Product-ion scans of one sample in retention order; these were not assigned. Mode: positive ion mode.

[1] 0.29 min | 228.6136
m/z,I %
70.066,30.6
80.048,6.3
83.060,13.7
84.081,18.1
84.960,8.3
93.045,20.9
95.059,18.9
97.075,6.5
98.060,8.1
100.049,6.5
109.064,8.3
110.071,100.0
110.961,6.8
111.056,6.5
111.072,8.2
112.050,6.6
116.068,8.3
119.063,8.0
120.079,6.6
126.055,6.3
136.086,7.9
141.039,15.0
148.086,7.5
150.067,6.6
151.075,11.1
152.081,17.3
156.077,16.1
159.051,18.1
159.114,7.2
164.081,13.9
166.995,11.7
174.095,68.2
181.097,8.3
182.096,9.3
186.087,10.8
208.109,28.2

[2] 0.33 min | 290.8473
m/z,I %
84.044,9.1
84.080,29.4
85.084,5.0
98.974,5.3
108.080,5.6
110.068,13.5
110.096,5.0
112.083,6.8
116.072,5.1
118.086,6.8
120.080,5.4
122.058,5.8
122.924,44.6
124.923,7.6
128.107,7.5
130.086,31.2
136.061,5.4
137.058,8.9
142.051,5.7
146.118,100.0
147.120,14.7
155.019,5.4
156.079,5.1
160.132,6.2
162.071,5.8
168.117,5.2
184.101,6.6
186.122,6.1
189.026,5.0
200.059,5.8
200.102,5.8
219.133,10.0
227.137,8.1
228.121,5.4
244.119,6.1
249.147,11.7

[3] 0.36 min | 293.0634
m/z,I %
84.045,31.3
84.081,100.0
98.060,15.5
98.974,12.5
110.070,13.8
112.079,10.9
114.059,16.9
116.069,15.1
128.073,15.9
128.107,29.4
129.102,19.2
130.048,17.7
130.086,72.0
131.085,12.5
137.059,13.3
138.055,17.3
144.067,12.5
146.117,68.5
147.119,20.0
148.060,29.7
152.057,25.4
154.088,18.3
156.080,16.3
173.130,18.5
182.057,28.1
182.119,13.8
186.076,41.2
186.113,15.9
192.073,11.3
204.089,12.9
208.064,11.1
210.085,34.8
215.139,14.3
230.139,11.0
249.142,27.3
291.150,11.4

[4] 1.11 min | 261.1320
m/z,I %
84.043,9.6
84.082,5.3
86.096,12.2
95.085,4.1
109.067,4.5
123.079,5.1
127.088,2.9
130.049,4.9
132.084,3.7
142.066,3.2
146.064,3.2
157.075,3.3
159.092,4.3
169.086,4.7
176.082,3.0
216.030,3.7
239.073,3.2
261.131,100.0

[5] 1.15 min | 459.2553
m/z,I %
86.095,9.2
112.075,32.2
130.049,7.8
130.086,7.2
143.104,7.0
157.096,7.4
171.082,5.4
185.132,6.1
188.068,5.8
193.092,9.5
195.076,9.8
197.096,7.6
197.126,5.4
198.103,5.1
200.098,6.3
213.088,6.2
223.068,11.3
225.087,8.4
231.096,5.1
243.097,6.2
265.133,19.7
266.131,5.4
283.142,16.3
286.145,6.4
300.157,10.2
311.140,8.8
313.037,5.6
326.036,5.2
328.159,7.0
338.174,5.1
342.222,7.4
346.171,32.6
424.220,22.7
425.223,8.1
459.255,100.0

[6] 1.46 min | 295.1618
m/z,I %
91.054,12.4
119.049,16.0
120.081,4.2
123.080,6.7
136.076,100.0
137.078,6.8
293.136,3.3

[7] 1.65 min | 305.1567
m/z,I %
116.986,4.7
120.080,4.6
123.056,6.9
131.068,7.5
163.097,12.0
169.088,8.1
193.096,5.7
215.055,6.1
303.087,4.3
305.157,100.0

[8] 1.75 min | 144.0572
m/z,I %
89.038,3.3
115.054,100.0
116.060,24.8
144.056,13.3

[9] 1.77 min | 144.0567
m/z,I %
89.038,3.1
115.054,100.0
116.060,23.7
144.056,14.2

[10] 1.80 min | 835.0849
m/z,I %
151.031,10.9
153.027,3.7
179.026,6.0
181.023,3.8
196.053,22.1
197.037,34.9
198.047,5.6
199.033,7.1
214.063,94.8
215.066,10.3
216.061,33.1
217.062,4.2
622.028,100.0
623.034,16.0

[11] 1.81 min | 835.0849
m/z,I %
151.032,14.2
153.029,3.2
179.024,4.5
196.052,15.0
197.037,26.9
198.048,5.6
199.036,6.1
214.063,98.5
215.066,13.0
216.060,30.8
217.061,4.0
622.028,100.0
623.030,13.5

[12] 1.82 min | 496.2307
m/z,I %
144.059,5.4
151.031,46.0
153.028,7.6
178.042,3.7
179.026,20.1
181.025,3.9
196.052,32.8
197.036,46.5
198.049,7.4
199.034,16.8
214.062,100.0
215.064,14.1
216.060,16.8
267.122,3.4
309.132,3.2

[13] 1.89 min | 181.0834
m/z,I %
97.970,13.0
113.962,4.3
115.054,50.4
116.062,40.7
117.066,9.6
123.080,10.9
126.048,4.2
143.073,4.5
144.057,100.0
145.060,18.2
151.031,4.1
162.008,3.0
179.025,4.1

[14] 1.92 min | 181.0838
m/z,I %
97.969,14.1
113.962,5.3
115.054,36.6
116.062,36.5
117.062,5.6
123.080,22.8
125.059,3.3
126.047,6.3
136.089,5.7
143.073,5.1
144.056,100.0
145.059,9.7
162.014,4.0
171.051,3.4

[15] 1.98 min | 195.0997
m/z,I %
93.069,5.0
107.049,25.7
107.085,5.1
115.054,66.2
116.061,100.0
117.065,4.6
118.068,6.0
119.073,7.6
121.101,3.6
123.075,3.7
125.015,16.7
133.093,3.6
135.044,41.5
143.073,12.4
144.057,52.4
145.058,7.5
151.031,44.8
152.033,4.7
154.040,4.7
159.114,3.7
178.047,6.0
179.025,3.7
189.022,6.9

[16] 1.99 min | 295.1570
m/z,I %
70.063,5.7
86.095,4.8
97.064,4.8
102.057,5.6
109.064,5.3
110.074,5.1
119.050,12.3
121.064,5.3
121.103,6.5
123.044,5.3
123.079,13.7
136.076,100.0
137.078,8.9
149.095,7.1
159.117,5.1
177.088,6.1
179.067,6.9
195.100,5.9
221.118,7.0
235.093,4.7
235.128,5.5
237.112,18.2
239.092,4.8
277.140,9.6
293.139,5.6

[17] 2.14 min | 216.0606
m/z,I %
91.053,10.0
95.086,5.7
97.063,8.1
113.015,5.4
115.053,37.8
116.062,90.4
117.065,8.2
118.067,6.7
119.072,15.5
125.013,5.5
133.065,5.4
137.015,5.4
139.075,5.9
144.058,59.1
145.059,6.1
151.031,100.0
152.034,21.5
153.028,49.7
154.037,8.2
157.023,9.1
179.025,7.6
181.023,6.8

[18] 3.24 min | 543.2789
m/z,I %
213.122,3.2
231.123,2.4
241.120,14.7
249.105,2.3
264.099,4.1
267.127,2.6
281.140,3.0
295.154,2.8
310.176,6.6
312.160,2.7
316.130,2.8
325.138,2.6
335.125,2.7
351.168,2.6
353.139,10.6
354.150,2.9
360.126,4.5
368.194,4.1
369.183,3.8
370.177,3.6
378.124,4.6
386.205,5.0
387.207,3.1
395.157,31.5
396.165,6.3
412.180,5.7
413.169,3.8
430.201,14.2
431.199,2.6
484.230,21.8
485.232,4.9
486.231,4.2
526.248,24.6
527.257,5.2
528.257,3.0
543.277,100.0

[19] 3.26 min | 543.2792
m/z,I %
84.081,3.0
126.057,2.8
129.102,2.8
143.119,4.0
181.081,2.6
213.123,6.2
215.140,3.3
241.119,17.7
264.101,4.4
267.123,2.9
269.136,3.2
283.147,7.9
296.169,2.7
312.157,2.9
317.127,3.2
327.158,3.2
336.134,2.8
339.164,2.8
352.174,2.9
353.138,13.7
354.147,4.9
360.118,3.3
369.182,4.2
378.131,7.3
386.209,4.5
395.155,33.5
396.156,4.4
412.187,4.6
413.172,5.2
430.191,14.6
431.193,3.0
484.233,11.9
485.237,3.8
526.249,22.1
527.258,3.7
543.281,100.0

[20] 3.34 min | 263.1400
m/z,I %
84.081,4.0
103.056,4.3
109.064,6.3
110.069,4.8
116.071,3.1
120.082,8.8
131.073,3.6
144.079,5.9
146.060,3.1
157.056,3.3
158.059,12.8
159.069,7.2
160.076,10.4
161.072,22.9
170.091,3.7
172.075,23.3
173.084,84.9
174.088,6.6
186.093,5.1
190.089,4.6
200.109,5.2
201.118,3.3
201.138,5.7
202.123,100.0
203.126,8.8
219.078,12.8
246.115,4.6
263.142,5.2

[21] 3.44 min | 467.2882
m/z,I %
84.084,4.4
100.075,2.0
120.081,2.7
129.104,2.8
130.088,5.5
136.076,4.4
156.140,5.4
180.107,1.7
197.042,1.7
198.127,3.0
224.179,3.6
237.111,3.5
244.137,1.6
267.120,3.0
268.123,2.0
268.165,11.3
269.173,4.0
280.125,1.8
281.132,2.1
283.151,1.9
294.191,3.6
308.236,3.8
327.205,1.8
351.237,4.8
352.225,12.6
353.257,6.2
354.264,1.8
379.312,2.0
397.246,25.1
398.250,6.2
405.288,1.8
423.204,1.7
423.294,12.0
424.305,2.9
449.278,1.7
467.289,100.0

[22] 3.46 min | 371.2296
m/z,I %
84.046,6.8
84.081,13.9
86.097,19.1
87.044,4.5
89.060,100.0
110.072,6.8
116.069,4.8
120.081,5.3
121.099,4.1
124.077,4.7
129.067,10.0
129.103,9.7
130.090,4.3
132.102,4.8
133.086,73.4
136.077,6.2
150.069,3.9
152.107,3.9
154.055,3.7
157.022,4.7
159.091,7.7
171.117,3.9
177.112,19.4
182.084,3.9
196.143,10.3
197.077,5.3
197.128,15.0
201.124,3.6
213.110,5.2
214.067,4.3
214.158,8.5
215.140,21.4
240.152,4.1
243.135,3.7
244.126,4.3
257.117,4.3

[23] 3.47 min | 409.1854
m/z,I %
136.076,10.3
349.185,37.4
350.191,5.6
407.190,100.0
409.188,13.5

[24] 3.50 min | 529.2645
m/z,I %
84.081,4.1
86.095,4.4
115.087,3.1
116.074,4.3
124.075,3.0
130.088,3.3
136.075,5.1
173.129,3.5
187.108,4.9
201.125,4.0
215.141,8.2
217.126,4.8
225.125,8.1
243.136,4.5
267.137,9.1
282.111,3.0
283.153,9.3
293.126,3.3
298.142,3.9
310.143,3.5
311.132,7.5
328.163,3.3
329.166,3.2
331.149,3.4
353.150,3.2
372.187,9.0
378.217,3.9
384.216,4.9
398.169,19.0
399.163,3.9
416.178,34.3
417.182,9.6
424.226,5.6
425.224,5.4
485.273,6.4
529.264,100.0

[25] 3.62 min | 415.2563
m/z,I %
70.066,9.7
84.081,9.6
86.097,19.9
87.046,10.7
89.060,100.0
90.065,6.5
99.043,6.7
110.074,4.3
112.076,4.6
120.080,6.8
123.045,4.7
124.074,5.4
129.102,12.6
130.088,6.3
133.086,52.3
135.096,4.7
136.076,7.9
138.091,5.5
145.050,4.9
159.115,5.6
173.129,10.8
177.113,14.6
180.103,8.2
182.081,5.6
201.124,6.9
202.109,22.3
210.119,4.4
213.094,4.8
213.110,5.6
215.140,7.9
216.123,4.8
223.104,5.3
255.114,4.9
314.217,11.0
315.216,10.5
413.214,5.2

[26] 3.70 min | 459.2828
m/z,I %
84.081,3.9
86.097,7.1
87.046,4.2
89.060,100.0
90.064,7.0
120.080,4.6
124.078,3.6
129.103,10.1
131.073,5.0
133.087,98.2
134.090,6.9
136.077,7.1
138.090,3.1
164.071,3.4
171.076,3.5
177.113,26.2
178.118,4.2
180.104,3.7
183.115,3.7
189.088,9.0
201.125,7.5
215.140,7.7
217.083,5.1
229.118,5.8
243.137,4.1
246.135,3.6

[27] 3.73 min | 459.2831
m/z,I %
86.097,15.1
87.045,5.0
89.060,100.0
90.063,15.7
110.072,5.1
116.071,5.0
120.080,6.1
124.076,5.3
129.103,11.5
133.087,90.7
134.088,7.1
136.076,10.9
156.080,5.0
159.090,6.0
164.073,10.8
165.054,4.5
166.085,4.4
171.079,6.3
173.132,4.5
177.113,30.2
180.105,7.9
182.081,6.1
187.143,5.6
195.108,5.0
197.128,4.7
200.141,6.7
201.125,22.5
215.141,13.2
217.082,7.2
221.137,4.4
228.134,5.0
229.120,23.0
231.170,4.5
243.134,5.2
301.155,7.5
342.181,4.7

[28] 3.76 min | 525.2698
m/z,I %
86.097,2.6
136.076,4.0
151.087,2.0
164.072,2.0
182.083,2.0
196.106,2.2
206.084,3.7
220.111,5.1
222.124,2.0
223.111,7.8
229.122,2.1
265.133,3.9
266.116,3.4
267.120,2.2
281.137,3.5
303.148,3.9
306.148,17.4
307.133,4.5
324.157,2.0
331.141,2.1
334.143,3.5
335.130,3.2
349.153,20.2
350.154,4.3
352.152,3.8
377.147,12.0
394.175,3.8
402.208,6.5
412.186,44.1
413.188,6.9
444.227,3.7
462.237,3.2
466.222,3.5
483.246,2.9
523.317,3.1
525.270,100.0

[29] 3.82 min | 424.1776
m/z,I %
84.083,4.0
86.097,4.6
110.073,3.0
112.085,3.3
120.082,10.0
124.075,4.6
129.102,7.0
136.078,9.3
137.058,4.0
154.062,14.9
164.079,8.5
166.088,6.7
169.136,3.1
180.103,12.7
182.058,4.4
182.093,100.0
183.095,8.6
192.077,10.4
197.085,7.5
197.137,3.1
200.068,9.3
209.085,6.3
210.090,15.6
226.084,3.1
228.099,68.9
229.102,8.3
239.119,3.2
267.127,4.1
328.228,3.0
406.176,3.0
408.166,3.6
422.216,4.3
424.177,74.4

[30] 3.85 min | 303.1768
m/z,I %
84.081,3.5
97.065,5.4
110.070,9.4
120.082,10.6
123.082,6.1
124.077,26.5
130.064,3.1
134.095,4.2
136.079,5.3
137.060,3.7
137.096,4.9
138.093,10.9
147.042,4.5
151.034,4.1
153.029,3.6
160.045,3.4
162.094,5.4
175.029,5.2
178.095,3.4
179.002,3.3
180.103,100.0
181.104,8.9
187.121,3.0
200.130,3.3
205.017,4.8
210.051,5.1
211.075,9.5

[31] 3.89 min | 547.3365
m/z,I %
84.081,6.8
86.097,14.1
87.045,8.4
89.060,67.8
110.071,4.5
120.081,9.7
123.041,4.4
129.102,9.9
131.071,4.7
132.103,4.7
133.087,100.0
134.090,8.9
136.078,7.4
143.119,4.9
166.089,6.5
175.102,6.3
177.112,21.9
180.104,11.7
182.083,5.9
185.168,4.2
201.124,4.5
209.080,4.7
215.144,5.6
221.082,4.3
221.138,5.1
229.157,4.4
247.110,4.6
249.118,5.6
251.103,4.8
267.174,4.2
305.136,4.7
307.148,5.4
318.113,4.9
329.146,8.4
330.158,4.7
333.160,6.9

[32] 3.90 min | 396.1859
m/z,I %
70.066,4.7
86.097,3.9
114.092,36.6
120.081,31.4
124.076,4.4
125.035,3.3
130.066,7.7
152.047,27.5
152.081,5.1
170.057,4.0
172.077,3.3
175.090,6.2
180.078,100.0
181.079,7.1
190.087,7.4
197.085,3.5
198.089,31.7
199.089,3.9
204.140,4.2
209.078,4.0
217.098,4.0
218.083,3.0
235.108,17.1
298.219,66.9
299.222,15.3
336.180,3.6
394.168,27.2

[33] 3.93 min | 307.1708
m/z,I %
84.082,3.6
89.062,3.9
122.059,6.2
124.075,7.4
126.093,3.3
136.076,56.5
137.079,4.2
138.092,40.3
152.071,9.0
164.072,100.0
165.074,8.9
166.082,4.3
174.068,3.4
182.082,4.8

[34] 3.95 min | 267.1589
m/z,I %
79.054,1.2
84.082,2.0
91.056,0.9
95.087,1.0
97.063,1.4
105.069,1.4
107.051,1.0
110.061,1.5
111.079,1.0
113.063,1.2
118.079,0.9
120.083,1.0
121.101,1.3
123.080,3.5
124.076,1.9
131.084,0.9
133.102,1.5
143.085,1.0
151.113,0.9
159.119,1.6
163.112,1.2
169.091,1.0
171.118,1.0
172.118,0.9
180.108,1.9
181.102,1.4
182.975,1.3
211.098,0.9
225.119,1.0
249.148,10.6
250.150,1.1
265.115,2.4
267.159,100.0

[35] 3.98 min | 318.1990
m/z,I %
89.059,5.9
120.082,7.1
124.077,9.2
136.077,10.9
138.092,8.1
150.093,23.5
162.092,6.6
164.072,12.2
195.090,8.9
196.097,8.2
202.124,14.3
203.121,6.4
213.104,10.3
214.123,5.9
217.098,6.8
227.120,16.0
228.129,17.4
229.134,6.5
229.172,5.9
231.115,27.6
240.136,7.3
241.135,11.0
242.142,11.6
244.122,6.3
245.130,6.5
246.138,100.0
247.145,47.4
255.151,10.7
256.136,12.5
257.167,86.3
258.169,17.5
273.162,8.2
283.146,31.1
286.134,6.4
301.157,45.7
302.158,10.8

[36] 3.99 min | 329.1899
m/z,I %
84.083,20.9
89.061,100.0
110.063,12.9
111.084,10.3
123.081,17.7
124.078,20.3
130.088,10.6
131.067,17.4
133.086,79.6
135.111,10.5
144.075,11.8
162.093,10.8
166.085,10.7
167.037,13.1
173.073,11.2
173.130,15.7
175.053,16.4
177.114,33.1
180.103,16.7
181.085,19.7
183.063,11.0
185.051,23.2
191.057,14.1
193.062,17.2
203.058,19.8
204.066,11.8
205.081,15.3
211.065,20.5
221.141,14.5
229.078,23.3
231.102,13.0
247.088,18.4
255.122,14.1
283.122,26.4
301.130,18.1
311.122,13.8

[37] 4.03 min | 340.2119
m/z,I %
58.043,6.4
70.067,3.6
73.029,38.4
80.054,14.8
87.045,12.7
89.061,100.0
91.055,4.7
102.068,19.7
105.071,3.2
110.070,4.2
111.073,7.0
119.085,5.4
121.101,3.6
123.081,3.4
124.080,14.2
132.103,4.7
133.087,55.0
134.092,3.8
136.076,8.9
137.078,7.9
139.006,3.5
147.085,3.1
147.117,9.4
164.072,21.8
165.075,17.6
169.084,3.1
175.114,3.5
177.114,4.9
180.109,3.4
181.086,6.1
183.065,7.1
195.095,4.8
209.079,11.9
210.082,4.0
265.080,3.0
311.121,3.7

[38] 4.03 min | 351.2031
m/z,I %
73.029,9.1
84.080,6.3
87.045,9.5
89.060,100.0
90.065,5.7
110.073,8.0
124.078,12.7
131.072,12.1
133.086,56.5
134.095,20.0
135.106,7.6
138.092,13.2
144.082,6.1
151.034,6.1
159.094,12.5
164.109,13.5
165.106,10.5
166.053,6.5
175.090,8.2
177.112,43.2
178.115,5.6
179.082,11.8
179.119,15.9
180.104,7.9
190.089,6.2
192.104,23.2
199.083,6.1
205.096,6.2
207.115,38.0
208.123,19.0
235.094,7.6
261.133,5.8
293.139,17.4
331.179,6.7
332.148,9.7

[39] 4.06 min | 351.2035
m/z,I %
89.059,100.0
120.082,17.7
121.103,18.1
123.080,16.2
124.076,28.8
133.087,47.7
134.097,16.9
138.093,39.0
139.077,18.1
145.103,18.7
151.032,43.5
153.027,20.1
155.089,23.1
163.075,19.0
164.108,19.8
166.086,31.7
177.112,30.1
179.027,31.2
179.082,16.4
179.120,44.1
180.103,28.5
187.111,18.6
190.088,15.7
191.087,16.4
191.109,17.5
192.102,42.5
207.115,88.4
208.123,18.6
209.130,25.5
233.126,17.3
235.097,15.5
251.180,36.1
269.191,38.9
287.205,35.5
332.141,15.7
349.166,18.8

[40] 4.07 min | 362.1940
m/z,I %
58.044,3.1
73.029,45.2
80.055,15.6
87.044,10.0
89.060,100.0
102.068,20.9
107.069,4.2
111.076,5.8
120.082,4.5
124.080,17.8
133.087,61.2
134.089,5.3
159.116,3.3
166.087,3.2
177.115,15.9
178.115,3.4
180.103,5.4
185.072,9.0
231.079,5.0
257.132,3.2
275.141,5.6
277.195,3.4
317.150,3.6
318.163,22.1
362.196,3.6

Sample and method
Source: Homo sapiens
Instrument: maXis
Preparation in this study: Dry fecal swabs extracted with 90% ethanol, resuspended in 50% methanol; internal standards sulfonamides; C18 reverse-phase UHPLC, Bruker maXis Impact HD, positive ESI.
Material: feces (swab extract)
Extract: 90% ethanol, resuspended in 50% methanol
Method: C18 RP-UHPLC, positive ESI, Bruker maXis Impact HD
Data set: feeding study
